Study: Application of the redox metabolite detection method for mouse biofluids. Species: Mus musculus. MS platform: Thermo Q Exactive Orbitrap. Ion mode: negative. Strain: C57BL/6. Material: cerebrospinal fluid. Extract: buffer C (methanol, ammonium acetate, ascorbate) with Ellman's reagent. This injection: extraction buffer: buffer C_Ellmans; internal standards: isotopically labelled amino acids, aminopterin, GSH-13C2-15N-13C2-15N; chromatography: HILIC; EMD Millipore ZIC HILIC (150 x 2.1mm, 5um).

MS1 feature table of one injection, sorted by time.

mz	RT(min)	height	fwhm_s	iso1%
431.932	3.46	1.3e5	6	-
294.960	3.48	9.7e5	19	-
114.968	3.48	9.0e5	28	-
139.963	3.48	5.7e5	25	-
95.014	3.48	3.1e5	16	-
135.030	3.48	3.0e5	24	-
111.986	3.48	2.4e5	12	-
117.019	3.48	2.3e5	9	-
85.030	3.48	2.2e5	28	-
157.962	3.48	2.1e5	13	-
520.963	3.48	1.8e5	10	-
123.990	3.48	1.4e5	12	-
105.976	3.48	1.3e5	10	-
261.958	3.50	7.4e5	22	13
229.954	3.51	1.1e6	25	-
141.955	3.51	4.5e5	13	-
109.987	3.51	3.4e5	12	-
179.989	3.51	3.4e5	70	-
140.971	3.51	2.8e5	7	-
95.991	3.51	2.1e5	9	-
372.957	3.53	1.0e5	4	-
92.014	3.53	5.0e5	16	-
290.957	3.53	4.0e5	19	-
844.897	3.53	3.5e5	12	-
120.009	3.53	3.2e5	21	-
76.970	3.53	3.1e5	142	-
106.736	3.53	3.1e5	13	-
231.955	3.53	2.7e5	8	-
322.980	3.53	2.4e5	28	-
295.964	3.53	1.6e5	15	-
254.220	3.53	1.3e5	4	-
127.971	3.56	8.2e5	21	-
212.965	3.56	4.6e5	15	-
155.988	3.56	4.5e5	10	-
108.975	3.56	4.1e5	15	-
122.995	3.56	3.9e5	7	-
200.956	3.56	3.7e5	13	-
153.986	3.56	3.2e5	10	-
384.943	3.56	3.1e5	15	-
126.990	3.56	2.9e5	15	-
87.045	3.56	2.5e5	21	-
395.173	3.56	2.1e5	4	-
138.968	3.58	9.6e5	22	-
156.966	3.58	7.7e5	22	-
153.988	3.58	7.7e5	22	-
366.970	3.58	3.6e5	6	-
89.024	3.58	3.3e5	142	-
263.955	3.58	2.9e5	6	-
531.943	3.58	2.3e5	9	-
257.936	3.60	3.2e5	6	-
824.911	3.61	8.6e5	12	-
302.967	3.61	5.2e5	19	-
258.023	3.61	4.2e5	4	-
306.967	3.61	4.0e5	6	-
191.020	3.61	3.7e5	12	-
394.923	3.63	7.4e5	4	-
813.926	3.63	3.9e5	9	-
153.007	3.63	3.3e5	6	-
108.995	3.66	6.1e5	23	-
291.949	3.66	4.5e5	7	-
353.974	3.66	4.3e5	3	-
395.177	3.67	4.2e5	6	-
661.121	3.67	2.5e5	7	-
245.976	3.70	4.0e5	6	-
188.984	3.73	7.0e5	7	-
350.987	3.75	6.1e5	4	-
258.024	3.75	5.2e5	6	-
812.923	3.78	9.9e5	7	-
293.968	3.78	8.5e5	3	-
109.983	3.80	1.0e6	6	-
78.905	3.80	6.3e5	13	-
395.175	3.83	5.3e5	7	-
235.977	3.85	7.6e5	6	-
233.986	3.85	7.4e5	8	-
176.018	3.87	9.3e5	12	-
235.977	3.95	1.1e6	3	-
353.975	3.95	9.5e5	4	-
258.548	4.00	8.5e5	6	-
394.923	4.14	5.9e5	7	-
353.974	4.14	9.8e5	6	-
395.176	4.23	1.1e6	12	-
258.484	4.26	4.3e5	41	-
395.995	4.26	1.0e6	6	-
191.971	4.43	1.1e6	6	-
395.173	4.48	7.1e5	3	-
290.991	4.48	7.1e5	3	-
291.975	4.51	8.1e5	16	-
395.007	4.53	7.0e5	4	-
416.949	4.53	9.1e5	27	-
306.019	4.56	7.1e5	4	-
335.017	4.56	2.2e5	6	-
259.959	4.56	2.0e5	9	-
352.991	4.58	4.2e5	8	-
157.123	4.58	6.8e5	13	-
199.171	4.58	6.1e5	174	-
171.140	4.58	4.9e5	29	-
282.253	4.58	3.2e5	11	-
814.925	4.58	2.8e5	9	-
85.030	4.58	2.1e5	7	-
343.968	4.58	1.9e5	10	-
399.961	4.61	1.5e5	6	-
229.975	4.63	4.4e5	6	-
197.977	4.63	4.0e5	7	-
233.155	4.63	1.3e5	4	-
428.934	4.65	5.4e5	7	-
91.022	4.65	9.5e5	12	-
95.980	4.65	2.0e5	9	-
253.218	4.68	4.9e5	22	-
297.048	4.68	1.7e5	4	-
593.983	4.68	1.5e5	4	-
267.233	4.68	1.0e5	6	-
689.158	4.68	9.2e4	6	-
394.909	4.70	4.6e5	7	-
395.046	4.70	4.1e5	6	-
395.062	4.70	3.2e5	11	-
272.010	4.70	7.1e5	3	-
395.055	4.70	6.8e5	6	-
258.029	4.70	6.8e5	6	-
395.026	4.70	6.0e5	4	-
594.981	4.70	6.0e5	3	-
227.202	4.70	5.9e5	96	-
257.933	4.70	5.4e5	6	-
395.998	4.70	5.2e5	4	-
307.006	4.70	4.0e5	3	-
228.952	4.70	3.6e5	31	-
170.010	4.70	3.6e5	37	-
199.023	4.70	3.0e5	16	-
279.234	4.70	3.0e5	34	-
352.983	4.70	2.1e5	3	-
229.022	4.70	2.0e5	3	-
417.953	4.70	2.0e5	4	-
123.015	4.70	1.9e5	6	-
228.997	4.70	1.8e5	11	-
277.018	4.70	1.6e5	5	-
326.189	4.70	1.4e5	12	-
260.971	4.70	1.4e5	5	-
384.977	4.70	1.4e5	3	-
110.025	4.70	1.4e5	6	-
84.331	4.70	1.3e5	6	-
322.989	4.70	1.1e5	6	-
261.507	4.72	1.3e5	7	-
395.009	4.73	1.1e6	6	-
258.013	4.73	6.4e5	6	-
258.019	4.73	6.1e5	4	-
228.004	4.73	5.5e5	4	-
306.970	4.73	3.4e5	6	-
275.004	4.73	3.0e5	9	-
173.008	4.73	2.6e5	22	-
228.031	4.73	2.0e5	4	-
351.015	4.73	2.0e5	3	-
141.986	4.73	1.6e5	9	-
372.959	4.73	1.4e5	6	-
727.000	4.75	6.4e5	40	-
293.177	4.75	2.1e5	14	-
170.020	4.78	1.0e6	28	-
126.987	4.78	7.6e5	35	-
177.093	4.78	2.8e5	55	-
211.011	4.78	2.0e5	15	-
277.019	4.78	1.7e5	19	-
350.967	4.78	1.6e5	7	-
105.021	4.78	1.5e5	6	-
362.971	4.78	1.5e5	6	-
87.009	4.78	1.3e5	10	-
261.515	4.80	1.9e5	6	-
394.919	4.80	6.9e5	4	-
259.966	4.80	5.8e5	4	-
138.992	4.80	5.6e5	10	-
229.960	4.80	5.3e5	10	-
283.265	4.80	5.1e5	28	-
226.010	4.80	4.2e5	4	-
198.003	4.80	3.8e5	12	-
814.927	4.80	3.4e5	10	-
265.149	4.80	3.3e5	25	-
339.202	4.80	3.3e5	6	-
661.126	4.80	3.1e5	13	-
123.987	4.80	2.8e5	19	-
154.996	4.80	2.1e5	12	-
241.975	4.80	1.9e5	4	-
277.030	4.80	1.5e5	4	-
261.991	4.80	1.5e5	7	-
278.984	4.80	1.2e5	10	-
229.012	4.82	2.1e5	9	-
196.041	4.83	5.1e5	31	-
85.030	4.83	4.2e5	15	-
761.975	4.83	3.0e5	9	-
220.180	4.83	3.0e5	14	-
154.005	4.83	2.9e5	7	-
128.036	4.83	2.7e5	15	-
123.009	4.83	2.3e5	13	-
231.013	4.83	2.2e5	10	-
214.011	4.83	2.1e5	12	-
84.332	4.83	1.4e5	9	-
244.009	4.83	1.4e5	4	-
395.936	4.85	1.5e5	6	-
106.997	4.85	7.7e5	12	-
258.007	4.85	7.0e5	4	-
319.005	4.85	6.2e5	19	-
259.972	4.85	5.9e5	6	-
395.945	4.85	5.1e5	9	-
257.945	4.85	4.4e5	7	-
